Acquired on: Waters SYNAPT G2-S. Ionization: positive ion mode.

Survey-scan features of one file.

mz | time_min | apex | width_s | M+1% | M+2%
815.649 | 2.89 | 3.0e3 | 8 | 57 | -
829.662 | 2.89 | 2.9e3 | 9 | - | -
253.094 | 2.89 | 2.7e3 | 5 | - | -
843.678 | 2.89 | 2.6e3 | 7 | - | -
337.090 | 2.89 | 2.4e3 | 6 | - | -
827.648 | 2.89 | 2.1e3 | 13 | 50 | -
437.313 | 2.89 | 2.1e3 | 6 | - | -
801.633 | 2.89 | 2.0e3 | 15 | 44 | -
116.986 | 2.89 | 1.9e3 | 8 | - | -
140.002 | 2.89 | 1.8e3 | 7 | - | -
705.501 | 2.89 | 1.8e3 | 18 | - | -
803.646 | 2.89 | 1.7e3 | 9 | 44 | -
585.353 | 2.89 | 1.6e3 | 7 | - | -
701.406 | 2.89 | 1.6e3 | 5 | - | -
787.619 | 2.89 | 1.5e3 | 7 | - | -
839.647 | 2.89 | 1.4e3 | 10 | - | -
869.695 | 2.89 | 1.3e3 | 15 | - | -
842.666 | 2.89 | 1.3e3 | 28 | - | -
176.011 | 2.89 | 1.2e3 | 4 | - | -
867.678 | 2.89 | 1.1e3 | 9 | - | -
749.518 | 2.89 | 1.1e3 | 10 | - | -
134.997 | 2.89 | 1.0e3 | 5 | - | -
691.488 | 2.89 | 9.0e2 | 11 | - | -
1001.519 | 2.89 | 8.7e2 | 12 | - | -
818.667 | 2.89 | 7.1e2 | 4 | - | -
262.037 | 2.91 | 8.0e3 | 4 | - | -
319.089 | 2.91 | 6.8e3 | 7 | - | -
1097.234 | 2.91 | 6.5e3 | 8 | 66 | -
325.052 | 2.91 | 6.1e3 | 5 | - | -
479.282 | 2.91 | 5.9e3 | 5 | 29 | -
143.118 | 2.91 | 5.3e3 | 8 | - | -
127.039 | 2.91 | 4.6e3 | 4 | - | -
291.105 | 2.91 | 4.3e3 | 4 | - | -
406.110 | 2.91 | 3.9e3 | 6 | - | -
416.262 | 2.91 | 2.9e3 | 7 | - | -
303.071 | 2.91 | 2.7e3 | 4 | - | -
519.176 | 2.91 | 2.3e3 | 6 | - | -
491.283 | 2.91 | 2.2e3 | 6 | - | -
318.105 | 2.91 | 2.0e3 | 7 | - | -
640.584 | 2.91 | 1.9e3 | 14 | 43 | -
